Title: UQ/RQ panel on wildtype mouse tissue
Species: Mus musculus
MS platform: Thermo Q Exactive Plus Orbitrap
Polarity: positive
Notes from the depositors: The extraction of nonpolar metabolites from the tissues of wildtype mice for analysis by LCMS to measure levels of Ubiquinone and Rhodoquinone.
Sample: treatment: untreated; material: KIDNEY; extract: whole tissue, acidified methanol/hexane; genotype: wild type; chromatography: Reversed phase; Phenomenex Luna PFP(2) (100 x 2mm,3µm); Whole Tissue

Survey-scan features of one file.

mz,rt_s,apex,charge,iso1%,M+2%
784.490,43,1.1e5,-,-,-
886.441,43,8.0e4,-,-,-
954.422,43,7.1e4,-,-,-
857.516,43,7.0e4,-,-,-
900.578,43,6.5e4,-,-,-
682.801,43,8.9e4,-,-,-
856.497,43,7.7e4,-,-,-
848.769,43,6.9e4,-,-,-
900.796,43,6.7e4,1,64,-
762.592,43,1.6e5,-,-,-
890.432,43,1.1e5,-,-,-
886.561,43,6.6e4,-,-,-
920.472,43,2.2e5,1,74,-
614.813,43,1.5e5,-,-,-
639.294,43,1.2e5,1,42,-
988.463,43,1.1e5,-,-,-
810.480,43,7.0e4,-,-,-
907.592,43,1.2e5,-,-,-
971.501,43,1.1e5,-,-,-
874.776,43,9.9e4,1,70,-
902.564,43,8.4e4,-,-,-
854.473,43,1.5e5,-,-,-
892.555,43,1.2e5,1,60,-
698.774,43,9.2e4,-,-,-
928.591,44,2.7e5,1,54,-
714.747,44,1.0e5,-,-,-
630.785,44,1.6e5,-,-,-
915.453,44,9.8e4,-,-,-
646.758,44,1.5e5,-,-,-
876.799,44,1.2e5,1,69,-
814.647,44,1.1e5,-,-,-
850.560,44,1.9e5,-,-,-
951.523,44,1.6e5,-,-,-
662.734,44,1.3e5,-,-,-
899.488,44,1.1e5,-,-,-
971.515,44,8.5e4,-,-,-
939.465,44,6.6e4,-,-,-
648.756,44,6.3e4,-,-,-
936.439,44,1.9e5,1,59,-
908.511,44,9.9e4,-,-,-
866.520,44,8.0e4,-,-,-
664.728,44,6.7e4,-,-,-
871.460,44,6.6e4,-,-,-
997.413,44,1.2e5,1,77,-
704.576,44,8.5e4,-,-,-
730.719,44,8.2e4,-,-,-
902.583,44,7.6e4,-,-,-
967.475,44,6.2e4,-,-,-
678.707,44,9.2e4,-,-,-
987.480,44,8.3e4,-,-,-
802.464,44,8.2e4,-,-,-
902.805,44,6.4e4,-,-,-
914.448,44,2.5e5,-,-,-
875.494,44,9.9e4,-,-,-
851.595,44,6.8e4,-,-,-
746.696,44,6.5e4,-,-,-
950.519,45,2.6e5,-,-,-
923.501,45,1.4e5,1,47,-
996.410,45,2.6e5,-,-,-
827.582,45,1.3e5,-,-,-
833.519,45,1.2e5,-,-,-
778.468,45,9.9e4,1,46,-
952.428,45,7.7e4,1,61,-
779.460,45,6.0e4,-,-,-
822.480,45,1.0e5,-,-,-
610.720,45,7.3e4,-,-,-
856.518,45,7.0e4,-,-,-
974.412,45,6.6e4,-,-,-
929.403,45,1.8e5,-,-,-
701.409,45,1.5e5,-,-,-
895.716,45,7.3e4,-,-,-
897.732,45,6.0e4,-,-,-
804.486,45,2.6e5,-,-,-
780.481,45,1.1e5,-,-,-
890.614,45,8.1e4,-,-,-
902.415,45,6.3e4,-,-,-
930.419,45,1.7e5,-,-,-
874.480,45,1.5e5,-,-,-
924.509,45,6.1e4,-,-,-
756.487,45,1.6e5,-,-,-
858.532,45,7.5e4,-,-,-
757.500,45,6.6e4,-,-,-
805.492,46,1.5e5,-,-,-
907.621,46,1.2e5,-,-,-
890.432,46,1.1e5,1,52,-
702.410,46,8.8e4,-,-,-
918.392,46,7.4e4,-,-,-
891.461,46,5.8e4,-,-,-
930.590,46,9.0e4,-,-,-
842.447,46,8.1e4,-,-,-
854.492,46,6.9e4,-,-,-
901.521,46,1.4e5,-,-,-
906.434,46,9.1e4,1,43,-
872.551,46,6.2e4,-,-,-
928.589,46,2.7e5,-,-,-
630.200,46,5.8e4,-,-,-
890.456,46,8.5e4,-,-,-
880.607,46,6.7e4,-,-,-
763.486,46,5.7e4,-,-,-
930.601,46,7.5e4,-,-,-
679.369,46,6.3e4,1,44,-
884.541,46,7.4e4,-,-,-
842.470,47,5.9e4,-,-,-
902.578,47,8.6e4,-,-,-
822.461,47,1.6e5,-,-,-
907.620,47,1.2e5,-,-,-
974.760,47,9.5e4,-,-,-
823.474,47,8.4e4,-,-,-
975.747,47,6.5e4,-,-,-
902.588,47,5.9e4,-,-,-
800.528,47,1.0e5,-,-,-
730.550,48,8.1e4,-,-,-
833.445,48,5.9e4,-,-,-
886.558,48,7.8e4,-,-,-
958.491,48,6.5e4,-,-,-
969.012,48,6.5e4,-,-,-
864.596,48,6.5e4,-,-,-
968.006,48,8.8e4,2,106,-
854.567,48,7.6e4,-,-,-
884.537,48,8.0e4,-,-,-
792.309,48,5.8e4,-,-,-
818.584,49,1.6e5,-,-,-
838.530,49,1.5e5,-,-,-
816.556,49,8.6e4,-,-,-
746.559,49,6.1e4,-,-,-
852.497,49,1.3e5,-,-,-
864.595,49,7.5e4,-,-,-
785.591,49,6.9e4,-,-,-
886.562,49,8.6e4,-,-,-
814.655,49,1.5e5,-,-,-
602.520,49,1.2e5,-,-,-
730.546,49,8.4e4,-,-,-
856.530,49,9.0e4,-,-,-
692.527,50,1.7e5,-,-,-
941.482,50,1.2e5,-,-,-
600.500,50,7.7e4,-,-,-
832.565,50,8.2e4,-,-,-
872.716,50,5.9e4,-,-,-
949.989,50,8.6e4,-,-,-
927.517,50,7.7e4,-,-,-
907.599,50,7.4e4,-,-,-
770.270,50,5.8e4,-,-,-
960.011,50,1.7e5,2,109,-
876.542,50,5.9e4,-,-,-
756.559,50,9.7e4,-,-,-
769.790,50,1.3e5,-,-,-
858.464,50,1.1e5,-,-,-
833.444,50,6.7e4,-,-,-
784.579,51,1.9e5,1,45,-
693.525,51,8.7e4,-,-,-
840.545,51,7.6e4,-,-,-
808.019,51,7.6e4,-,-,-
832.595,51,9.2e4,-,-,-
886.547,51,8.1e4,-,-,-
792.310,51,7.7e4,-,-,-
805.552,51,6.9e4,-,-,-
838.549,51,1.4e5,-,-,-
855.552,51,5.9e4,-,-,-
815.513,51,1.4e5,-,-,-
816.708,51,1.1e5,1,38,-
800.531,51,7.6e4,-,-,-
863.574,51,1.1e5,-,-,-
816.700,52,1.1e5,-,-,-
793.441,52,7.7e4,-,-,-
704.586,52,1.5e5,-,-,-
864.588,52,8.6e4,-,-,-
797.556,52,7.3e4,-,-,-
869.472,52,6.2e4,-,-,-
838.527,52,1.5e5,-,-,-
801.693,52,7.5e4,-,-,-
769.331,52,1.9e5,-,-,-
626.524,52,9.8e4,-,-,-
840.560,52,6.1e4,-,-,-
809.521,52,1.7e5,-,-,-
852.493,52,9.0e4,-,-,-
856.541,52,8.6e4,-,-,-
819.574,53,1.1e5,1,44,-
929.587,53,6.8e4,-,-,-
907.599,53,6.6e4,-,-,-
792.057,53,5.8e4,-,-,-
838.554,53,1.9e5,-,-,-
768.096,53,9.6e4,-,-,-
792.251,53,8.6e4,-,-,-
769.182,53,1.0e5,-,-,-
842.480,53,7.4e4,-,-,-
847.524,53,5.9e4,-,-,-
828.512,53,5.8e4,-,-,-
611.366,53,5.8e4,-,-,-
769.014,53,9.8e4,-,-,-
607.406,53,6.1e4,-,-,-
815.538,53,1.5e5,-,-,-
688.574,53,1.2e5,1,50,-
769.097,53,6.7e4,-,-,-
768.180,53,2.0e5,-,-,-
756.549,53,6.9e4,-,-,-
835.468,53,6.5e4,-,-,-
619.522,53,1.1e5,1,45,-
651.428,54,5.9e4,-,-,-
869.482,54,5.8e4,-,-,-
763.584,54,1.2e5,-,-,-
970.498,54,7.0e4,-,-,-
857.531,54,5.8e4,-,-,-
831.534,54,9.1e4,-,-,-
805.555,54,5.9e4,-,-,-
838.533,54,1.7e5,-,-,-
929.585,54,6.0e4,-,-,-
708.496,54,1.2e5,1,46,-
738.544,55,2.5e5,-,-,-
781.557,55,8.2e4,-,-,-
877.326,55,6.8e4,-,-,-
800.530,55,7.1e4,-,-,-
785.598,55,6.9e4,-,-,-
862.620,55,6.1e4,-,-,-
647.456,55,5.9e4,-,-,-
780.036,55,5.7e4,-,-,-
792.311,55,7.9e4,-,-,-
828.517,55,7.9e4,-,-,-
785.589,55,8.6e4,-,-,-
801.699,56,8.7e4,-,-,-
665.468,56,9.7e4,-,-,-
789.017,56,5.9e4,-,-,-
855.561,56,7.2e4,-,-,-
730.547,56,8.6e4,-,-,-
600.507,56,8.3e4,-,-,-
651.920,56,6.0e4,-,-,-
768.788,56,2.2e5,-,-,-
862.637,56,8.6e4,-,-,-
878.465,56,7.6e4,-,-,-
962.499,57,9.9e4,-,-,-
977.962,57,1.0e5,1,57,-
963.489,57,7.0e4,-,-,-
659.405,57,7.5e4,-,-,-
877.978,57,1.0e5,1,52,-
970.987,57,8.1e4,-,-,-
861.547,57,5.9e4,-,-,-
877.324,57,1.4e5,-,-,-
651.424,57,8.3e4,-,-,-
665.459,57,6.3e4,-,-,-
796.018,57,1.7e5,-,-,-
978.475,57,1.1e5,-,-,-
961.990,57,9.7e4,1,83,-
731.265,57,7.3e4,-,-,-
943.489,57,6.8e4,-,-,-
801.680,57,6.4e4,1,58,-
969.974,57,1.1e5,2,93,-
832.591,57,1.2e5,-,-,-
953.000,57,8.6e4,-,-,-
769.791,58,1.2e5,-,-,-
878.488,58,7.0e4,-,-,-
620.437,58,1.7e5,1,35,-
815.521,58,1.5e5,-,-,-
933.538,58,1.2e5,-,-,-
801.699,58,8.3e4,-,-,-
862.616,58,6.3e4,-,-,-
739.554,58,1.3e5,-,-,-
813.665,58,2.2e5,-,-,-
781.556,58,8.3e4,-,-,-
815.539,58,1.3e5,-,-,-
773.511,58,6.2e4,-,-,-
824.595,59,7.7e4,-,-,-
756.560,59,1.0e5,1,37,-
816.544,59,8.0e4,-,-,-
854.574,59,1.1e5,-,-,-
735.573,59,1.0e5,-,-,-
809.583,59,2.4e5,-,-,-
800.028,59,1.0e5,-,-,-
872.716,59,6.4e4,-,-,-
929.584,59,5.8e4,-,-,-
912.565,59,2.5e5,-,-,-
781.561,59,7.9e4,-,-,-
816.703,59,1.2e5,-,-,-
785.592,60,1.0e5,-,-,-
886.554,60,8.7e4,-,-,-
927.531,60,6.1e4,-,-,-
858.464,60,1.0e5,-,-,-
884.532,60,7.6e4,-,-,-
800.023,60,9.1e4,-,-,-
732.551,60,6.0e4,-,-,-
784.580,60,2.2e5,-,-,-
814.679,61,2.2e5,-,-,-
830.534,61,1.6e5,-,-,-
838.550,61,1.6e5,-,-,-
797.032,61,6.0e4,-,-,-
813.664,61,2.2e5,-,-,-
842.480,61,7.5e4,-,-,-
688.523,61,6.3e4,-,-,-
816.702,61,1.2e5,-,-,-
769.792,61,1.0e5,-,-,-
857.533,61,6.7e4,-,-,-
792.045,61,5.9e4,-,-,-
824.595,61,7.1e4,-,-,-
819.578,62,9.4e4,-,-,-
816.701,62,1.1e5,1,38,-
856.541,62,9.1e4,-,-,-
815.699,62,2.3e5,-,-,-
835.614,63,2.0e5,-,-,-
934.539,63,8.2e4,-,-,-
654.551,63,8.6e4,-,-,-
644.497,63,7.7e4,-,-,-
907.598,63,6.4e4,-,-,-
868.486,63,7.5e4,1,70,-
860.469,63,6.4e4,-,-,-
647.457,64,6.1e4,-,-,-
839.546,64,5.7e4,-,-,-
831.535,64,7.3e4,-,-,-
780.041,64,5.8e4,-,-,-
907.600,64,6.7e4,-,-,-
828.519,64,6.0e4,-,-,-
856.556,64,8.7e4,-,-,-
805.559,64,8.6e4,-,-,-
884.532,64,6.2e4,-,-,-
934.546,64,6.1e4,-,-,-
862.615,65,6.3e4,-,-,-
815.519,65,1.6e5,-,-,-
884.545,65,8.3e4,-,-,-
822.481,65,7.7e4,-,-,-
883.535,65,6.0e4,-,-,-
831.550,65,7.9e4,-,-,-
801.681,65,7.1e4,-,-,-
796.556,65,1.8e5,-,-,-
816.703,65,1.2e5,-,-,-
831.539,65,8.6e4,-,-,-
934.540,65,6.5e4,-,-,-
763.461,66,1.4e5,-,-,-
842.482,66,6.9e4,-,-,-
803.543,66,5.7e4,-,-,-
884.533,66,7.3e4,-,-,-
802.563,66,6.0e4,-,-,-
839.529,66,6.3e4,-,-,-
855.562,66,5.8e4,-,-,-
928.582,67,8.2e4,-,-,-
840.550,67,7.4e4,-,-,-
830.548,67,1.3e5,-,-,-
803.532,67,6.8e4,-,-,-
816.712,67,1.1e5,-,-,-
872.716,67,6.9e4,-,-,-
838.525,67,1.4e5,-,-,-
797.576,67,5.9e4,-,-,-
884.540,67,7.8e4,-,-,-
816.544,67,8.5e4,-,-,-
863.574,68,1.0e5,-,-,-
780.037,68,6.0e4,-,-,-
769.792,68,9.6e4,-,-,-
801.699,68,8.3e4,-,-,-
856.559,68,7.5e4,-,-,-
793.441,68,6.9e4,-,-,-
847.526,68,6.9e4,-,-,-
797.031,68,5.8e4,-,-,-
926.524,68,7.0e4,-,-,-
823.483,68,6.7e4,-,-,-
907.601,68,6.2e4,-,-,-
857.534,68,5.8e4,-,-,-
796.560,68,1.6e5,-,-,-
800.026,68,1.2e5,2,72,-
822.483,68,7.5e4,-,-,-
890.584,69,2.6e5,-,-,-
770.271,69,7.1e4,-,-,-
868.481,69,9.2e4,-,-,-
840.547,69,6.2e4,-,-,-
809.610,69,2.1e5,-,-,-
858.438,69,1.1e5,-,-,-
816.708,69,1.1e5,-,-,-
801.699,69,7.7e4,-,-,-
858.465,69,1.1e5,-,-,-
840.554,70,5.8e4,-,-,-
763.439,70,1.5e5,-,-,-
934.529,70,6.2e4,-,-,-
869.476,70,5.7e4,-,-,-
856.544,70,9.8e4,-,-,-
785.596,70,7.7e4,-,-,-
658.510,70,7.1e4,-,-,-
809.608,70,2.6e5,-,-,-
781.560,70,8.1e4,-,-,-
796.556,70,1.8e5,-,-,-
842.484,70,5.8e4,-,-,-
914.578,70,6.0e4,-,-,-
801.681,71,6.3e4,-,-,-
839.538,71,6.2e4,-,-,-
763.461,71,1.4e5,-,-,-
769.791,71,1.0e5,-,-,-
822.462,71,9.9e4,-,-,-
842.469,71,6.5e4,-,-,-
805.556,71,8.3e4,-,-,-
816.717,71,9.7e4,-,-,-
701.413,71,6.3e4,1,44,-
861.546,71,6.2e4,-,-,-
665.456,71,6.9e4,-,-,-
804.035,71,5.8e4,-,-,-
809.584,71,2.6e5,-,-,-
776.442,72,6.5e4,-,-,-
614.482,72,1.1e5,1,36,-
797.031,72,5.9e4,-,-,-
809.609,72,2.3e5,-,-,-
855.564,72,5.7e4,-,-,-
847.037,72,7.1e4,-,-,-
883.532,72,5.9e4,-,-,-
853.521,72,6.3e4,-,-,-
824.607,72,6.1e4,-,-,-
806.521,73,2.8e5,-,-,-
884.530,73,8.0e4,-,-,-
